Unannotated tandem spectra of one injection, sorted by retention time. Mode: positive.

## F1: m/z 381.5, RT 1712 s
[(370.8,7%); (364.2,18%); (363.3,32%); (362.1,33%); (361.2,14%); (360.4,6%); (357.6,8%); (346.3,7%); (341.2,9%); (340.2,3%); (339.0,9%); (334.4,11%); (319.2,14%); (307.9,6%); (307.2,5%); (293.2,12%); (277.1,11%); (268.9,5%); (237.9,10%); (237.1,100%); (235.1,3%); (233.2,32%); (232.0,17%); (227.1,25%); (220.1,6%); (219.1,10%); (209.0,4%)]

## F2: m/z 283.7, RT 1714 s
[(266.2,12%); (265.2,100%); (248.2,6%); (247.2,37%)]

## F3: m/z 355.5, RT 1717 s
[(353.9,5%); (337.3,29%); (333.5,11%); (332.7,6%); (332.1,23%); (331.5,37%); (330.2,20%); (329.3,6%); (318.3,10%); (317.4,12%); (313.1,8%); (294.4,4%); (274.3,9%); (259.3,9%); (258.1,12%); (257.0,6%); (254.1,8%); (240.2,5%); (239.1,100%); (238.3,19%); (227.2,15%); (224.9,22%); (221.1,32%); (211.1,12%); (206.8,6%)]

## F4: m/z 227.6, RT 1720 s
[(225.9,3%); (210.2,17%); (209.2,100%); (208.1,8%); (207.1,15%)]

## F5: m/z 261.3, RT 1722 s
[(244.0,5%); (241.9,12%); (241.0,80%); (217.0,28%); (214.9,12%); (204.9,33%); (203.1,100%); (201.0,33%); (200.2,10%)]

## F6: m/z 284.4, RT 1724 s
[(266.2,29%); (265.5,8%); (265.2,100%); (258.2,9%); (248.1,7%); (247.2,6%); (242.2,5%); (228.2,9%); (223.1,4%); (222.4,7%); (214.1,16%); (213.2,10%); (212.1,7%); (210.0,4%); (209.3,4%); (200.1,20%)]

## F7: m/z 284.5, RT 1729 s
[(267.0,3%); (266.1,33%); (265.2,100%); (248.1,5%); (247.2,11%); (242.1,8%); (238.1,10%); (228.1,41%); (214.2,39%); (200.4,8%)]

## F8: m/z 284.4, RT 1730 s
[(266.2,9%); (265.2,100%); (263.0,4%); (247.2,38%); (242.2,5%); (228.1,12%); (226.8,8%); (214.1,24%); (213.0,9%); (200.2,7%)]

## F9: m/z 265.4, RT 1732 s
[(248.2,10%); (247.2,100%); (246.2,37%); (245.2,79%); (209.1,17%)]

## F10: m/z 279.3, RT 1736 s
[(261.4,15%); (260.2,8%); (259.2,12%); (258.0,6%); (247.0,6%); (220.0,4%); (219.0,100%); (203.0,6%); (201.0,44%)]

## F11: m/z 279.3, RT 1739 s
[(265.2,8%); (260.1,11%); (259.1,12%); (257.1,7%); (247.2,6%); (243.2,4%); (240.1,3%); (227.2,6%); (222.6,6%); (221.2,9%); (219.0,100%); (203.1,3%); (202.1,7%); (200.9,43%)]

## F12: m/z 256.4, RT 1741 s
[(239.7,10%); (239.0,14%); (238.1,13%); (237.2,100%); (236.2,36%); (228.3,14%); (227.0,15%); (224.1,22%); (222.8,6%); (221.0,37%); (219.1,87%); (214.9,30%); (214.2,17%); (211.0,35%); (208.3,39%)]

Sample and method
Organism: Glutamicibacter arilaitensis
Mass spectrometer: impact
Setting: large scale culture
Medium: 10% liquid cheese curd medium
Treatment: untreated (no desferrioxamine)
Strain: JB182
Title: fractionated extractions JB182 qTOF Fractions D E F
MassIVE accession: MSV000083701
